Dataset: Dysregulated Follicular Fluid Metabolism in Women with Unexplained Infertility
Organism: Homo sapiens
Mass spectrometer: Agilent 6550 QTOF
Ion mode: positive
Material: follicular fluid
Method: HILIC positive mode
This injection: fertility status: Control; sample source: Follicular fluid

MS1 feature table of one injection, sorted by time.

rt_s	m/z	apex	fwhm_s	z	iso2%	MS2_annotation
337	569.374	9.7e3	34	1	-
341	354.255	1.1e4	39	-	-
345	156.040	5.4e5	16	1	7
345	302.193	1.3e5	20	1	-
345	279.134	3.6e4	44	1	-
345	177.133	1.9e4	16	-	-
345	241.151	1.3e4	16	-	-
345	314.263	1.2e4	44	-	-
345	334.176	1.0e4	44	-	-
345	243.226	1.0e4	39	-	-
345	304.280	9.4e3	34	-	-
350	118.086	1.1e7	21	1	1
350	229.152	1.2e5	21	1	-
350	410.443	7.4e4	13	-	-
350	218.136	7.3e4	13	-	-
350	384.427	3.5e4	13	-	-
350	449.284	1.7e4	44	1	-
350	283.219	1.6e4	44	-	-
350	320.160	1.2e4	39	-	-
350	326.262	1.2e4	52	-	-
350	397.297	1.0e4	35	-	-
353	370.413	1.2e6	13	1	-
353	140.067	8.9e5	17	1	1
353	298.135	5.3e5	17	1	1
353	296.328	1.2e5	13	-	-
353	257.144	7.2e4	21	1	-
353	415.212	3.2e4	17	-	-
353	235.059	3.0e4	29	1	-
353	520.321	2.4e4	48	-	-
373	838.831	1.3e4	49	1	-
373	974.805	1.1e4	49	1	-
378	362.923	2.4e4	53	1	-
378	770.844	1.3e4	53	-	-
384	226.949	9.2e4	49	-	-
384	437.175	4.8e4	20	1	-
384	158.962	4.3e4	53	-	-
384	430.910	2.9e4	49	-	-
384	702.857	1.5e4	53	1	-
384	566.883	1.4e4	53	-	-
384	634.870	1.4e4	53	1	-
384	498.896	1.3e4	53	-	-
384	906.818	1.2e4	49	1	-
384	436.178	1.2e4	16	-	-
389	215.099	6.4e6	42	1	1
389	193.117	8.2e5	24	1	1
389	134.079	5.0e4	24	-	-
389	283.219	1.1e4	32	1	-
389	449.283	1.1e4	24	-	-
389	326.261	1.1e4	25	-	-
393	204.121	8.4e5	21	1	1
393	286.135	1.8e5	27	-	-
393	145.048	1.1e4	17	-	-
393	264.153	9.5e3	26	-	-
398	231.071	1.9e4	30	-	-
398	226.102	1.8e4	26	-	-
398	363.201	1.6e4	32	-	-
402	319.145	7.6e5	20	-	-
402	297.162	6.1e4	20	-	-
402	160.032	5.6e4	17	-	-
402	162.048	5.5e4	17	-	-
402	188.173	4.8e4	23	-	-
402	390.181	3.3e4	17	-	-
402	350.171	3.2e4	63	1	-
402	405.211	3.2e4	27	1	-
402	122.080	2.9e4	20	-	-
402	322.175	2.8e4	23	1	-
402	308.160	2.4e4	23	1	-
402	287.132	1.8e4	15	-	-
402	209.087	1.3e4	20	-	-
402	448.254	1.3e4	32	-	-
402	350.225	1.3e4	30	-	-
402	298.022	1.2e4	17	-	-
402	436.253	1.1e4	35	-	-
402	407.193	9.9e3	27	1	-
402	364.188	9.7e3	56	1	-
405	320.157	1.7e5	23	1	-
405	116.069	5.2e4	20	-	-
405	305.111	2.7e4	30	-	-
405	434.237	2.5e4	27	-	-
405	476.248	2.4e4	23	1	-
405	336.155	2.3e4	27	1	-
405	393.212	1.8e4	23	1	-
405	379.197	1.8e4	23	1	-
405	234.074	1.7e4	23	-	-
405	226.043	1.5e4	15	-	-
405	376.147	1.4e4	20	1	-
405	212.092	1.4e4	23	-	-
405	519.289	1.4e4	30	-	-
405	547.284	1.4e4	30	-	-
405	422.239	1.4e4	20	-	-
405	474.231	1.3e4	20	1	-
405	464.248	1.1e4	30	1	-
405	493.276	1.1e4	30	1	-
405	395.231	1.1e4	23	1	-
405	187.106	1.0e4	20	-	-
405	245.072	9.5e3	18	-	-
405	477.278	9.5e3	30	-	-
405	507.291	9.1e3	27	1	-
410	419.208	5.7e5	14	1	5
410	306.113	1.4e5	14	1	-
410	391.195	1.0e5	27	1	-
410	462.232	6.3e4	22	1	-
410	203.148	5.8e4	14	-	-
410	369.213	5.4e4	18	1	-
410	298.176	4.3e4	18	-	-
410	533.268	3.5e4	15	1	-
410	440.249	2.7e4	18	-	-
410	505.274	2.4e4	20	1	-
410	576.310	1.8e4	15	1	-
410	517.273	1.7e4	15	1	-
410	383.228	1.6e4	23	1	-
410	171.148	1.5e4	27	-	-
410	225.129	1.5e4	15	-	-
410	424.254	1.3e4	18	-	-
410	324.191	1.3e4	18	-	-
410	511.287	1.3e4	14	-	-
410	454.265	1.2e4	23	-	-
410	604.306	1.2e4	11	-	-
410	446.236	1.2e4	20	1	-
410	495.291	1.2e4	18	-	-
410	588.310	1.2e4	15	1	-
410	590.326	1.1e4	20	-	-
410	548.314	1.1e4	20	-	-
410	647.348	1.0e4	11	-	-
410	509.305	9.2e3	48	-	-
413	184.092	2.7e5	10	-	-
413	219.095	2.0e5	15	1	-
413	125.019	3.7e4	10	-	-
413	249.074	1.3e4	18	-	-
413	334.176	9.5e3	83	-	-
413	172.131	9.2e3	18	-	-
416	284.131	6.5e4	13	1	-
416	290.132	2.8e4	13	1	-
416	240.088	1.3e4	14	-	-
416	276.141	1.0e4	24	-	-
416	232.127	9.9e3	13	-	-
420	162.113	1.4e7	21	1	1
420	102.090	1.1e5	17	1	-
420	103.037	5.4e4	14	-	-
420	323.214	1.8e4	14	-	-
423	229.153	4.2e5	18	1	1
423	160.131	1.4e5	18	-	-
423	241.152	3.3e4	15	1	-
423	136.046	1.3e4	15	-	-
427	132.075	3.7e6	18	1	-
427	146.116	7.7e5	17	-	-
427	114.064	3.5e4	18	-	-
427	144.101	2.0e4	17	-	-
427	357.246	9.8e3	19	-	-
427	100.075	9.5e3	56	-	-
431	365.102	3.7e5	16	1	3	C12H22NaO11+
431	149.036	3.5e5	14	1	-
431	348.173	4.5e4	14	-	-
431	146.091	4.2e4	12	-	-
431	323.142	3.1e4	12	-	-
431	279.134	2.8e4	87	-	-
431	187.105	1.2e4	20	-	-
431	278.121	1.1e4	16	-	-
431	383.228	1.1e4	32	-	-
431	423.059	1.1e4	10	-	-
434	129.064	9.5e5	12	-	-
434	218.111	2.3e5	12	-	-
434	235.059	1.2e5	16	1	4
434	118.060	6.8e4	12	1	13
434	118.085	6.5e4	35	1	-
434	189.158	5.1e4	26	1	-
434	298.176	4.4e4	26	1	-
434	369.212	3.8e4	32	-	-
434	397.222	3.4e4	20	1	-
434	440.249	2.5e4	29	1	-
434	161.127	2.5e4	19	-	-
434	159.074	2.1e4	16	-	-
434	249.074	2.0e4	20	1	-
434	352.187	1.9e4	44	1	-
434	326.171	1.8e4	32	1	-
434	324.191	1.5e4	32	1	-
434	317.190	1.5e4	12	1	-
434	511.286	1.4e4	26	1	-
434	609.274	1.4e4	29	1	-
434	483.291	1.3e4	32	1	-
434	368.181	1.3e4	48	-	-
434	452.249	1.2e4	35	1	-
434	554.327	1.1e4	29	1	-
434	275.102	1.1e4	26	-	-
434	261.117	1.0e4	9	-	-
434	333.106	1.0e4	25	-	-
434	395.228	1.0e4	41	-	-
434	193.062	9.7e3	12	-	-
434	454.264	9.1e3	32	-	-
437	265.137	9.8e5	12	1	2
437	175.117	7.2e5	23	1	1	C6H15N4O2+
437	262.126	2.3e5	12	1	-	C11H20NO6+
437	269.122	1.5e5	12	1	-
437	170.090	1.3e5	22	1	-
437	280.136	1.2e5	12	-	-	C11H22NO7+
437	240.093	8.6e4	12	1	-
437	446.183	5.4e4	12	1	-
437	124.086	5.3e4	22	1	-
437	189.132	4.4e4	26	1	16
437	283.130	3.9e4	56	-	-
437	297.146	3.4e4	61	1	-
437	116.069	2.9e4	25	-	-
437	244.115	2.8e4	12	-	-
437	542.214	2.5e4	12	1	-
437	216.121	2.3e4	12	-	-
437	354.166	2.1e4	48	1	-
437	287.119	2.1e4	9	-	-
437	158.089	1.9e4	23	-	-
437	423.223	1.6e4	44	1	-
437	255.135	1.5e4	32	-	-
437	227.112	1.5e4	19	-	-
437	240.123	1.2e4	23	1	-
437	412.254	1.2e4	32	1	-
437	302.118	9.7e3	12	-	-
437	341.218	9.0e3	62	1	-
440	232.127	2.2e5	13	1	4
440	173.090	1.0e5	13	-	-
440	254.108	3.1e4	13	-	-
440	290.132	1.4e4	13	-	-
443	130.049	2.1e6	13	1	-
443	147.075	6.0e5	13	1	-
443	169.056	8.7e4	13	-	-
443	191.038	5.1e4	13	-	-
443	111.043	4.4e4	42	1	-
443	359.088	2.9e4	13	-	-
443	101.070	2.1e4	13	-	-
443	431.257	1.7e4	13	-	-
443	152.031	1.3e4	13	-	-
443	469.246	1.1e4	15	1	-
443	364.118	1.0e4	10	-	-
443	188.091	1.0e4	10	-	-
447	258.108	1.6e6	12	1	1	C8H21NO6P+
447	104.106	2.2e5	12	-	-
447	280.089	7.0e4	12	-	-
447	336.084	5.9e4	9	-	-
447	184.071	2.8e4	9	-	-
447	362.080	2.0e4	9	-	-
447	337.168	1.6e4	44	-	-
447	190.117	1.5e4	12	-	-
447	264.116	1.4e4	18	-	-
447	252.143	1.3e4	12	-	-
447	381.075	1.1e4	25	-	-
447	533.151	9.4e3	13	-	-
450	194.101	9.4e6	12	1	1
450	216.082	1.3e5	12	-	-
450	134.080	1.2e5	12	-	-
450	102.054	1.0e5	12	-	-
450	395.178	4.7e4	18	-	-
450	336.170	2.3e4	12	-	-
450	305.111	1.5e4	40	-	-
450	128.069	1.4e4	15	-	-
452	432.198	2.0e6	8	1	5
452	385.171	6.4e4	18	1	6
452	440.183	3.7e4	13	1	-
452	454.178	2.6e4	8	-	-
452	217.127	1.5e4	13	-	-
452	625.180	1.1e4	8	-	-
455	265.137	5.5e5	15	1	2
455	603.199	5.8e4	13	1	-
455	206.100	5.5e4	15	1	-
455	287.118	3.3e4	13	1	-
455	670.293	2.4e4	13	-	-
455	503.232	1.7e4	12	-	-
458	239.106	1.3e7	18	1	7
458	477.202	6.5e6	12	1	9	C16H37N4O8S2+
458	261.086	2.2e6	15	1	4
458	499.183	1.9e6	12	1	10
458	737.281	1.0e6	12	1	17
458	975.378	2.5e5	12	1	23
458	715.298	1.9e5	12	1	15
458	277.059	1.6e5	15	1	10
458	759.261	1.3e5	12	1	17
458	283.067	9.2e4	18	1	4
458	521.163	9.1e4	12	1	11
458	221.093	8.4e4	15	1	4
458	354.202	7.9e4	18	1	-
458	781.242	5.9e4	12	1	-
458	413.214	5.4e4	18	-	-
458	385.207	5.0e4	18	1	6
458	131.116	3.9e4	15	1	-
458	309.162	3.1e4	19	1	-
458	515.155	2.6e4	12	1	19	C16H36KN4O8S2+
458	543.145	2.4e4	15	1	12
458	803.224	2.3e4	12	-	-
458	237.088	1.8e4	15	-	-
458	195.078	1.5e4	12	-	-
458	157.132	1.5e4	15	-	-
458	753.250	1.3e4	12	-	-
458	371.192	1.3e4	15	1	-
458	521.224	1.2e4	15	-	-
458	152.036	1.1e4	15	-	-
458	547.259	1.1e4	12	-	-
458	243.104	9.1e3	15	-	-
458	192.054	9.0e3	15	-	-
462	394.172	1.3e5	15	-	-
462	298.152	1.2e5	18	1	-
462	450.189	4.0e4	15	1	9
462	198.083	2.9e4	12	-	-
462	467.213	1.5e4	15	-	-
462	339.202	1.2e4	18	-	-
462	847.371	9.0e3	15	1	-
464	159.074	1.3e5	13	1	-
464	473.155	9.6e4	13	1	10
464	369.184	2.3e4	17	-	-
464	113.069	1.7e4	13	-	-
464	351.201	9.9e3	16	-	-
464	326.120	9.7e3	21	1	-
467	156.075	6.0e5	25	1	-
467	110.070	4.1e5	21	1	-
467	252.105	2.2e4	17	-	-
467	455.115	1.3e4	21	1	-
467	130.093	9.8e3	16	-	-
467	344.130	9.1e3	21	-	-
471	130.049	1.5e5	33	1	-
471	234.095	1.1e5	17	-	-
471	147.075	4.7e4	33	-	-
471	249.074	4.2e4	25	1	5
471	111.052	2.0e4	17	-	-
476	235.059	5.6e5	22	1	3
476	266.120	1.9e4	16	-	-
476	248.110	1.8e4	16	-	-
476	275.097	1.8e4	31	-	-
476	141.064	9.6e3	22	-	-
476	365.200	9.2e3	12	-	-
479	309.127	7.3e5	16	1	2
479	291.116	2.1e5	16	1	-
479	273.105	1.7e5	16	1	-
479	225.085	3.9e4	16	1	-
479	208.058	2.6e4	16	1	-
479	203.051	1.6e4	24	-	-
479	256.079	1.2e4	16	-	-
479	238.068	1.2e4	11	-	-
479	295.129	9.1e3	16	-	-
483	220.079	3.9e4	20	1	-
483	229.116	3.3e4	27	1	-
483	202.069	1.5e4	20	-	-
487	247.091	1.1e4	16	-	-
487	264.105	1.0e4	16	-	-
504	295.146	2.8e4	26	1	-
509	337.168	9.5e4	17	1	-
509	157.059	1.2e4	17	-	-
545	318.127	1.4e5	22	1	2
545	198.085	1.8e4	27	-	-
545	238.116	1.4e4	32	-	-
545	300.116	1.3e4	22	1	-
545	154.096	1.3e4	22	1	-
548	241.029	2.2e4	18	-	-
548	304.158	1.1e4	12	-	-
567	249.074	2.3e4	50	1	6
572	235.059	3.1e5	50	1	4
576	338.338	1.1e4	47	1	-
651	173.090	3.4e4	28	1	-
661	298.050	1.4e4	17	-	-
661	259.090	1.3e4	17	1	-
664	177.056	1.4e5	48	1	4
664	137.025	6.3e4	65	1	4
664	116.999	3.8e4	45	1	4
664	217.087	2.7e4	62	-	-
664	147.045	9.4e3	45	1	-
669	159.046	4.7e5	45	1	3
669	135.009	1.4e5	45	1	4
669	149.024	3.5e4	48	1	4
669	131.014	2.3e4	45	1	-
669	161.060	1.8e4	54	-	-
669	151.040	1.0e4	67	-	-
669	133.030	9.3e3	58	-	-
672	191.071	2.9e4	86	-	-
672	202.069	1.1e4	28	-	-
672	119.014	9.1e3	54	-	-
678	361.091	1.4e4	40	1	10
678	295.129	1.3e4	81	1	-
678	203.051	9.6e3	38	-	-
681	455.114	1.7e4	31	1	10
689	192.085	7.8e4	42	1	-
689	184.058	2.6e4	19	1	-
689	146.080	2.2e4	50	-	-
689	346.140	1.0e4	194	-	-
689	309.142	9.8e3	75	-	-
694	204.066	4.1e4	190	1	5
694	284.131	1.3e4	385	-	-
694	156.136	1.3e4	371	-	-
694	218.083	1.1e4	216	-	-
705	290.157	7.6e4	19	1	3
722	210.074	1.3e4	22	-	-
727	340.122	9.3e3	30	1	-
730	139.049	1.3e5	38	1	-
730	121.038	1.2e4	41	1	-
739	276.141	1.1e5	17	1	2
744	194.115	9.1e3	360	-	-
747	337.158	1.3e4	28	-	-
752	309.127	1.7e5	19	1	2	C11H21N2O8+
752	291.117	2.6e4	22	1	-
752	331.108	2.1e4	16	1	-
755	112.074	9.3e3	387	-	-
760	378.129	1.2e4	20	-	-
760	184.071	1.2e4	41	-	-
769	275.119	2.8e4	33	-	-
777	262.126	2.8e4	20	-	-
794	307.092	1.0e4	25	1	-
797	291.116	1.1e5	22	1	3
